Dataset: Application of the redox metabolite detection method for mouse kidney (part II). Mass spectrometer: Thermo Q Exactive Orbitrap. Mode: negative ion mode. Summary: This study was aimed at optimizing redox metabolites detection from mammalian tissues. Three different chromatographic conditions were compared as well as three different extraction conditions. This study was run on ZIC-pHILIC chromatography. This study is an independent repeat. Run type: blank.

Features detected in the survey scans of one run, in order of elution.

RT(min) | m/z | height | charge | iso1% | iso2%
12.32 | 134.961 | 3.7e4 | - | - | -
12.32 | 440.861 | 2.7e4 | - | - | -
12.32 | 410.837 | 2.6e4 | - | - | -
12.32 | 330.922 | 2.6e4 | - | - | -
12.32 | 93.018 | 2.4e4 | - | - | -
12.35 | 117.929 | 3.4e4 | - | - | -
12.35 | 88.988 | 3.4e4 | - | - | -
12.35 | 161.009 | 3.1e4 | - | - | -
12.35 | 275.935 | 3.1e4 | - | - | -
12.39 | 170.082 | 4.1e4 | - | - | -
12.39 | 194.082 | 3.5e4 | - | - | -
12.39 | 150.002 | 3.5e4 | - | - | -
12.39 | 236.105 | 3.5e4 | - | - | -
12.39 | 200.174 | 3.1e4 | - | - | -
12.39 | 168.949 | 3.0e4 | - | - | -
12.39 | 201.113 | 2.9e4 | - | - | -
12.39 | 256.902 | 2.8e4 | - | - | -
12.39 | 313.004 | 2.5e4 | - | - | -
12.43 | 220.147 | 4.7e4 | - | - | -
12.43 | 122.033 | 3.8e4 | - | - | -
12.43 | 117.056 | 3.7e4 | - | - | -
12.43 | 392.863 | 3.5e4 | - | - | -
12.43 | 228.205 | 3.1e4 | - | - | -
12.43 | 428.839 | 2.9e4 | - | - | -
12.43 | 141.056 | 2.9e4 | - | - | -
12.43 | 93.019 | 2.6e4 | - | - | -
12.43 | 466.989 | 2.6e4 | - | - | -
12.43 | 224.916 | 2.5e4 | - | - | -
12.46 | 154.087 | 3.2e4 | - | - | -
12.46 | 211.134 | 3.0e4 | - | - | -
12.46 | 252.892 | 2.9e4 | - | - | -
12.46 | 137.024 | 2.8e4 | - | - | -
12.50 | 141.092 | 5.1e4 | - | - | -
12.50 | 199.098 | 3.2e4 | - | - | -
12.50 | 391.909 | 2.6e4 | - | - | -
12.50 | 114.020 | 2.6e4 | - | - | -
12.50 | 266.151 | 2.5e4 | - | - | -
12.54 | 122.025 | 3.5e4 | - | - | -
12.54 | 116.080 | 3.2e4 | - | - | -
12.54 | 522.791 | 2.5e4 | - | - | -
12.57 | 321.895 | 3.5e4 | - | - | -
12.57 | 107.050 | 3.5e4 | - | - | -
12.57 | 332.897 | 3.4e4 | - | - | -
12.57 | 285.878 | 2.6e4 | - | - | -
12.57 | 282.135 | 2.5e4 | - | - | -
12.57 | 196.936 | 2.5e4 | - | - | -
12.61 | 291.895 | 3.4e4 | - | - | -
12.61 | 143.035 | 2.9e4 | - | - | -
12.61 | 187.098 | 2.6e4 | - | - | -
12.65 | 221.155 | 4.9e4 | - | - | -
12.65 | 194.952 | 4.2e4 | - | - | -
12.65 | 330.871 | 3.4e4 | - | - | -
12.65 | 280.207 | 3.2e4 | - | - | -
12.65 | 450.817 | 2.7e4 | - | - | -
12.67 | 265.164 | 2.6e4 | - | - | -
12.68 | 145.123 | 5.0e4 | - | - | -
12.68 | 241.145 | 4.6e4 | - | - | -
12.68 | 235.905 | 4.3e4 | - | - | -
12.68 | 282.252 | 3.8e4 | - | - | -
12.68 | 223.076 | 3.2e4 | - | - | -
12.68 | 227.071 | 3.0e4 | - | - | -
12.72 | 185.082 | 4.3e4 | - | - | -
12.72 | 183.103 | 3.7e4 | - | - | -
12.72 | 178.096 | 2.9e4 | - | - | -
12.72 | 293.891 | 2.9e4 | - | - | -
12.72 | 121.041 | 2.9e4 | - | - | -
12.72 | 111.020 | 2.6e4 | - | - | -
12.72 | 236.105 | 2.5e4 | - | - | -
12.74 | 408.899 | 2.6e4 | - | - | -
12.75 | 436.828 | 3.8e4 | - | - | -
12.75 | 127.040 | 3.3e4 | - | - | -
12.75 | 234.158 | 3.1e4 | - | - | -
12.75 | 170.082 | 2.6e4 | - | - | -
12.75 | 356.861 | 2.5e4 | - | - | -
12.75 | 311.892 | 2.5e4 | - | - | -
12.79 | 294.912 | 4.6e4 | - | - | -
12.79 | 110.025 | 4.0e4 | - | - | -
12.79 | 155.071 | 3.6e4 | - | - | -
12.79 | 107.050 | 3.4e4 | - | - | -
12.79 | 368.871 | 3.4e4 | - | - | -
12.79 | 280.873 | 3.0e4 | - | - | -
12.79 | 260.918 | 2.9e4 | - | - | -
12.79 | 334.880 | 2.9e4 | - | - | -
12.79 | 277.931 | 2.9e4 | - | - | -
12.79 | 322.872 | 2.8e4 | - | - | -
12.79 | 161.009 | 2.8e4 | - | - | -
12.79 | 152.035 | 2.6e4 | - | - | -
12.79 | 182.956 | 2.5e4 | - | - | -
12.79 | 206.937 | 2.5e4 | - | - | -
12.79 | 468.831 | 2.4e4 | - | - | -
12.83 | 236.870 | 5.7e4 | - | - | -
12.83 | 166.023 | 5.4e4 | - | - | -
12.83 | 133.014 | 2.7e4 | - | - | -
12.83 | 264.899 | 2.4e4 | - | - | -
12.85 | 428.826 | 2.5e4 | - | - | -
12.86 | 265.164 | 3.0e4 | - | - | -
12.86 | 318.848 | 3.0e4 | - | - | -
12.86 | 388.834 | 2.7e4 | - | - | -
12.86 | 258.892 | 2.5e4 | - | - | -
12.86 | 288.895 | 2.5e4 | - | - | -
12.90 | 255.901 | 4.1e4 | - | - | -
12.90 | 182.931 | 3.9e4 | - | - | -
12.90 | 178.096 | 3.6e4 | - | - | -
12.90 | 200.174 | 3.4e4 | - | - | -
12.90 | 227.071 | 3.3e4 | - | - | -
12.90 | 117.056 | 3.1e4 | - | - | -
12.90 | 388.854 | 2.8e4 | - | - | -
12.90 | 122.025 | 2.8e4 | - | - | -
12.90 | 163.077 | 2.7e4 | - | - | -
12.92 | 346.878 | 4.7e4 | - | - | -
12.94 | 160.949 | 4.4e4 | - | - | -
12.94 | 91.040 | 4.1e4 | - | - | -
12.94 | 113.061 | 3.7e4 | - | - | -
12.94 | 269.249 | 2.9e4 | - | - | -
12.94 | 440.860 | 2.5e4 | - | - | -
12.94 | 454.830 | 2.5e4 | - | - | -
12.97 | 128.997 | 4.6e4 | - | - | -
12.97 | 185.118 | 3.7e4 | - | - | -
12.97 | 72.970 | 3.6e4 | - | - | -
12.97 | 223.134 | 3.6e4 | - | - | -
12.97 | 160.936 | 3.5e4 | - | - | -
12.97 | 116.080 | 3.4e4 | - | - | -
12.97 | 159.066 | 3.2e4 | - | - | -
12.97 | 279.233 | 3.0e4 | - | - | -
12.97 | 116.035 | 3.0e4 | - | - | -
12.97 | 133.066 | 2.9e4 | - | - | -
12.97 | 154.087 | 2.8e4 | - | - | -
12.97 | 111.020 | 2.5e4 | - | - | -
13.01 | 113.024 | 4.6e4 | - | - | -
13.01 | 145.014 | 3.9e4 | - | - | -
13.01 | 194.082 | 3.4e4 | - | - | -
13.01 | 260.880 | 3.1e4 | - | - | -
13.01 | 187.098 | 3.1e4 | - | - | -
13.01 | 170.028 | 3.1e4 | - | - | -
13.01 | 370.843 | 2.6e4 | - | - | -
13.01 | 199.098 | 2.6e4 | - | - | -
13.05 | 213.143 | 3.4e4 | - | - | -
13.05 | 438.866 | 3.1e4 | - | - | -
13.05 | 460.847 | 3.0e4 | - | - | -
13.05 | 153.092 | 2.9e4 | - | - | -
13.08 | 213.186 | 4.3e4 | - | - | -
13.08 | 134.961 | 4.0e4 | - | - | -
13.08 | 321.895 | 3.3e4 | - | - | -
13.08 | 300.904 | 3.0e4 | - | - | -
13.08 | 464.991 | 2.5e4 | - | - | -
13.12 | 168.949 | 3.9e4 | - | - | -
13.12 | 224.166 | 3.4e4 | - | - | -
13.12 | 114.020 | 3.3e4 | - | - | -
13.12 | 346.853 | 3.0e4 | - | - | -
13.12 | 288.895 | 2.7e4 | - | - | -
13.15 | 410.837 | 4.4e4 | - | - | -
13.15 | 207.139 | 3.2e4 | - | - | -
13.15 | 362.866 | 3.2e4 | - | - | -
13.15 | 122.025 | 3.0e4 | - | - | -
13.15 | 172.143 | 2.8e4 | - | - | -
13.15 | 107.050 | 2.8e4 | - | - | -
13.15 | 247.931 | 2.6e4 | - | - | -
13.19 | 122.033 | 4.5e4 | - | - | -
13.19 | 219.940 | 4.5e4 | - | - | -
13.19 | 155.071 | 3.9e4 | - | - | -
13.19 | 221.182 | 3.8e4 | - | - | -
13.19 | 190.919 | 3.2e4 | - | - | -
13.19 | 370.870 | 2.7e4 | - | - | -
13.23 | 170.082 | 3.7e4 | - | - | -
13.23 | 450.817 | 3.3e4 | - | - | -
13.26 | 255.901 | 4.1e4 | - | - | -
13.26 | 294.912 | 3.8e4 | - | - | -
13.26 | 248.928 | 3.1e4 | - | - | -
13.26 | 143.035 | 3.0e4 | - | - | -
13.26 | 428.826 | 2.9e4 | - | - | -
13.26 | 132.923 | 2.7e4 | - | - | -
13.30 | 96.988 | 3.1e4 | - | - | -
13.30 | 275.935 | 3.0e4 | - | - | -
13.30 | 111.009 | 2.9e4 | - | - | -
13.30 | 291.895 | 2.8e4 | - | - | -
13.30 | 322.873 | 2.8e4 | - | - | -
13.30 | 236.105 | 2.7e4 | - | - | -
13.34 | 137.036 | 5.7e4 | - | - | -
13.34 | 118.041 | 5.5e4 | - | - | -
13.34 | 220.147 | 4.6e4 | - | - | -
13.34 | 113.061 | 4.4e4 | - | - | -
13.34 | 72.993 | 3.7e4 | - | - | -
13.34 | 170.028 | 3.3e4 | - | - | -
13.34 | 103.040 | 3.3e4 | - | - | -
13.34 | 412.849 | 2.8e4 | - | - | -
13.34 | 337.898 | 2.7e4 | - | - | -
13.34 | 111.045 | 2.6e4 | - | - | -
13.34 | 172.143 | 2.5e4 | - | - | -
13.37 | 277.931 | 3.2e4 | - | - | -
13.37 | 150.002 | 3.2e4 | - | - | -
13.37 | 159.066 | 3.1e4 | - | - | -
13.37 | 253.144 | 2.8e4 | - | - | -
13.37 | 420.833 | 2.6e4 | - | - | -
13.37 | 394.863 | 2.6e4 | - | - | -
13.41 | 117.056 | 4.7e4 | - | - | -
13.41 | 206.937 | 3.0e4 | - | - | -
13.41 | 251.165 | 2.5e4 | - | - | -
13.41 | 391.908 | 2.5e4 | - | - | -
13.44 | 118.927 | 3.3e4 | - | - | -
13.44 | 157.051 | 3.2e4 | - | - | -
13.48 | 278.881 | 5.8e4 | - | - | -
13.48 | 235.905 | 4.1e4 | - | - | -
13.48 | 378.859 | 3.6e4 | - | - | -
13.48 | 256.902 | 3.1e4 | - | - | -
13.48 | 184.938 | 3.1e4 | - | - | -
13.48 | 133.014 | 2.7e4 | - | - | -
13.48 | 88.040 | 2.5e4 | - | - | -
13.48 | 288.894 | 2.5e4 | - | - | -
13.48 | 201.113 | 2.5e4 | - | - | -
13.52 | 169.087 | 5.5e4 | - | - | -
13.52 | 224.916 | 3.8e4 | - | - | -
13.52 | 131.071 | 3.5e4 | - | - | -
13.52 | 170.082 | 3.3e4 | - | - | -
13.52 | 386.846 | 2.7e4 | - | - | -
13.52 | 138.988 | 2.6e4 | - | - | -
13.52 | 181.959 | 2.6e4 | - | - | -
13.52 | 199.098 | 2.5e4 | - | - | -
13.55 | 113.024 | 3.2e4 | - | - | -
13.55 | 141.056 | 3.1e4 | - | - | -
13.55 | 223.076 | 2.6e4 | - | - | -
13.55 | 172.929 | 2.5e4 | - | - | -
13.55 | 291.895 | 2.5e4 | - | - | -
13.55 | 306.859 | 2.4e4 | - | - | -
13.55 | 322.872 | 2.4e4 | - | - | -
13.59 | 127.040 | 3.7e4 | - | - | -
13.59 | 280.207 | 3.6e4 | - | - | -
13.59 | 110.025 | 3.4e4 | - | - | -
13.59 | 190.919 | 3.3e4 | - | - | -
13.59 | 116.080 | 3.3e4 | - | - | -
13.59 | 182.010 | 3.3e4 | - | - | -
13.59 | 185.118 | 2.9e4 | - | - | -
13.59 | 253.144 | 2.7e4 | - | - | -
13.63 | 286.922 | 5.1e4 | - | - | -
13.63 | 362.867 | 4.5e4 | - | - | -
13.63 | 410.825 | 4.1e4 | - | - | -
13.63 | 94.984 | 4.1e4 | - | - | -
13.63 | 319.899 | 4.0e4 | - | - | -
13.63 | 322.862 | 3.8e4 | - | - | -
13.63 | 388.854 | 3.8e4 | - | - | -
13.63 | 227.071 | 3.1e4 | - | - | -
13.66 | 410.837 | 4.1e4 | - | - | -
13.66 | 141.092 | 3.9e4 | - | - | -
13.66 | 342.872 | 2.7e4 | - | - | -
13.66 | 111.020 | 2.4e4 | - | - | -
13.70 | 200.174 | 4.4e4 | - | - | -
13.70 | 96.960 | 3.6e4 | - | - | -
13.70 | 173.082 | 2.5e4 | - | - | -
13.74 | 235.905 | 5.2e4 | - | - | -
13.74 | 240.888 | 3.8e4 | - | - | -
13.74 | 161.009 | 3.4e4 | - | - | -
13.74 | 170.028 | 3.1e4 | - | - | -
13.74 | 386.846 | 2.9e4 | - | - | -
13.74 | 282.135 | 2.5e4 | - | - | -
13.77 | 221.182 | 3.6e4 | - | - | -
13.77 | 196.936 | 3.3e4 | - | - | -
13.77 | 172.143 | 3.1e4 | - | - | -
13.77 | 412.848 | 3.0e4 | - | - | -
13.77 | 428.826 | 3.0e4 | - | - | -
13.77 | 326.188 | 2.8e4 | - | - | -
13.77 | 328.888 | 2.5e4 | - | - | -
13.77 | 227.129 | 2.4e4 | - | - | -
13.81 | 103.040 | 3.2e4 | - | - | -
13.81 | 200.986 | 3.0e4 | - | - | -
13.81 | 96.988 | 2.8e4 | - | - | -
13.81 | 254.926 | 2.6e4 | - | - | -
13.84 | 127.076 | 4.3e4 | - | - | -
13.84 | 260.918 | 3.2e4 | - | - | -
13.84 | 422.837 | 3.0e4 | - | - | -
13.84 | 370.853 | 2.4e4 | - | - | -
13.88 | 416.843 | 5.2e4 | - | - | -
13.88 | 190.919 | 4.1e4 | - | - | -
13.88 | 356.862 | 4.0e4 | - | - | -
13.88 | 111.020 | 3.5e4 | - | - | -
13.88 | 419.836 | 2.8e4 | - | - | -
13.88 | 260.880 | 2.6e4 | - | - | -
13.88 | 348.883 | 2.5e4 | - | - | -
13.88 | 150.002 | 2.5e4 | - | - | -
13.88 | 321.895 | 2.5e4 | - | - | -
13.92 | 223.134 | 3.6e4 | - | - | -
13.92 | 121.041 | 3.3e4 | - | - | -
13.92 | 187.098 | 3.1e4 | - | - | -
13.92 | 322.862 | 2.8e4 | - | - | -
13.92 | 114.020 | 2.7e4 | - | - | -
13.95 | 255.901 | 4.1e4 | - | - | -
13.95 | 169.087 | 4.0e4 | - | - | -
13.99 | 170.082 | 3.9e4 | - | - | -
13.99 | 388.854 | 3.7e4 | - | - | -
13.99 | 99.009 | 3.5e4 | - | - | -
13.99 | 238.128 | 3.2e4 | - | - | -
13.99 | 154.087 | 3.1e4 | - | - | -
13.99 | 291.895 | 2.7e4 | - | - | -
13.99 | 126.092 | 2.7e4 | - | - | -
13.99 | 275.935 | 2.5e4 | - | - | -
14.01 | 113.024 | 4.0e4 | - | - | -
14.01 | 154.015 | 3.1e4 | - | - | -
14.01 | 370.870 | 3.0e4 | - | - | -
14.01 | 158.944 | 2.8e4 | - | - | -
14.03 | 236.105 | 2.5e4 | - | - | -
14.04 | 292.192 | 4.3e4 | - | - | -
14.04 | 550.776 | 3.2e4 | - | - | -
14.04 | 482.823 | 3.0e4 | - | - | -
14.06 | 164.939 | 4.8e4 | - | - | -
14.06 | 182.010 | 4.5e4 | - | - | -
14.06 | 110.025 | 4.0e4 | - | - | -
14.06 | 170.028 | 3.1e4 | - | - | -
14.06 | 380.864 | 2.9e4 | - | - | -
14.06 | 288.895 | 2.8e4 | - | - | -
14.06 | 258.891 | 2.7e4 | - | - | -
14.06 | 229.935 | 2.7e4 | - | - | -
14.06 | 224.165 | 2.6e4 | - | - | -
14.06 | 359.892 | 2.6e4 | - | - | -
14.09 | 235.904 | 4.6e4 | - | - | -
14.09 | 332.897 | 4.0e4 | - | - | -
14.09 | 85.012 | 4.0e4 | - | - | -
14.09 | 247.912 | 3.6e4 | - | - | -
14.09 | 122.025 | 3.6e4 | - | - | -
14.09 | 278.850 | 3.4e4 | - | - | -
14.09 | 264.900 | 3.0e4 | - | - | -
14.09 | 370.869 | 2.8e4 | - | - | -
14.09 | 223.076 | 2.7e4 | - | - | -
14.11 | 74.991 | 5.1e4 | - | - | -
14.11 | 99.009 | 4.0e4 | - | - | -
14.11 | 408.900 | 4.0e4 | - | - | -
14.11 | 213.143 | 3.7e4 | - | - | -
14.11 | 228.205 | 3.5e4 | - | - | -
14.11 | 520.810 | 3.2e4 | - | - | -
14.11 | 196.936 | 2.9e4 | - | - | -
14.11 | 116.035 | 2.7e4 | - | - | -
14.11 | 275.880 | 2.7e4 | - | - | -
14.11 | 256.902 | 2.7e4 | - | - | -
14.11 | 422.834 | 2.6e4 | - | - | -
14.11 | 442.835 | 2.4e4 | - | - | -
14.14 | 410.837 | 4.4e4 | - | - | -
14.14 | 224.916 | 4.3e4 | - | - | -
14.14 | 223.134 | 3.8e4 | - | - | -
14.14 | 169.123 | 3.3e4 | - | - | -
14.14 | 304.860 | 3.2e4 | - | - | -
14.14 | 115.921 | 3.2e4 | - | - | -
14.14 | 370.853 | 2.7e4 | - | - | -
14.14 | 377.861 | 2.7e4 | - | - | -
14.14 | 464.991 | 2.7e4 | - | - | -
14.14 | 260.918 | 2.6e4 | - | - | -
14.14 | 251.947 | 2.6e4 | - | - | -
14.14 | 526.819 | 2.5e4 | - | - | -
14.16 | 315.886 | 3.9e4 | - | - | -
14.16 | 183.103 | 3.9e4 | - | - | -
14.16 | 234.945 | 2.7e4 | - | - | -
14.16 | 280.873 | 2.6e4 | - | - | -
14.16 | 386.846 | 2.5e4 | - | - | -
14.19 | 197.987 | 5.1e4 | - | - | -
14.19 | 352.858 | 4.5e4 | - | - | -
14.19 | 322.862 | 3.9e4 | - | - | -
14.19 | 280.207 | 3.4e4 | - | - | -
14.19 | 476.808 | 2.9e4 | - | - | -
14.19 | 362.866 | 2.7e4 | - | - | -
14.19 | 278.928 | 2.4e4 | - | - | -
14.21 | 111.009 | 3.4e4 | - | - | -
14.21 | 288.894 | 3.0e4 | - | - | -
14.21 | 492.012 | 2.4e4 | - | - | -
14.24 | 149.097 | 4.6e4 | - | - | -
14.24 | 103.040 | 3.8e4 | - | - | -
14.24 | 107.050 | 3.5e4 | - | - | -
14.24 | 316.882 | 2.8e4 | - | - | -
14.24 | 359.892 | 2.5e4 | - | - | -
14.24 | 378.858 | 2.5e4 | - | - | -
14.24 | 254.913 | 2.4e4 | - | - | -
14.24 | 329.883 | 2.4e4 | - | - | -
14.26 | 238.913 | 3.9e4 | - | - | -
14.26 | 154.087 | 4.9e4 | - | - | -
14.26 | 330.922 | 4.4e4 | - | - | -
14.26 | 223.134 | 3.6e4 | - | - | -
14.26 | 506.814 | 3.5e4 | - | - | -
14.26 | 184.961 | 3.4e4 | - | - | -
14.26 | 252.944 | 2.9e4 | - | - | -
14.26 | 254.925 | 2.7e4 | - | - | -
14.26 | 330.860 | 2.5e4 | - | - | -
14.29 | 348.846 | 4.0e4 | - | - | -
14.29 | 93.019 | 3.1e4 | - | - | -
14.29 | 384.815 | 2.7e4 | - | - | -
14.29 | 510.876 | 2.7e4 | - | - | -
14.31 | 251.947 | 3.9e4 | - | - | -
14.31 | 157.051 | 3.7e4 | - | - | -
14.31 | 221.182 | 3.6e4 | - | - | -
14.31 | 442.834 | 3.5e4 | - | - | -
14.31 | 328.888 | 3.5e4 | - | - | -
14.31 | 348.882 | 3.4e4 | - | - | -
14.31 | 224.916 | 3.3e4 | - | - | -
14.31 | 265.164 | 3.1e4 | - | - | -
14.31 | 227.071 | 3.0e4 | - | - | -
14.31 | 460.845 | 3.0e4 | - | - | -
14.31 | 260.918 | 2.9e4 | - | - | -
14.31 | 275.935 | 2.9e4 | - | - | -
14.31 | 183.103 | 2.8e4 | - | - | -
14.31 | 362.865 | 2.8e4 | - | - | -
14.31 | 247.170 | 2.4e4 | - | - | -
14.34 | 414.846 | 5.6e4 | - | - | -
14.34 | 220.147 | 4.7e4 | - | - | -
14.34 | 72.970 | 3.9e4 | - | - | -
14.34 | 234.933 | 3.4e4 | - | - | -
14.34 | 436.827 | 3.3e4 | - | - | -
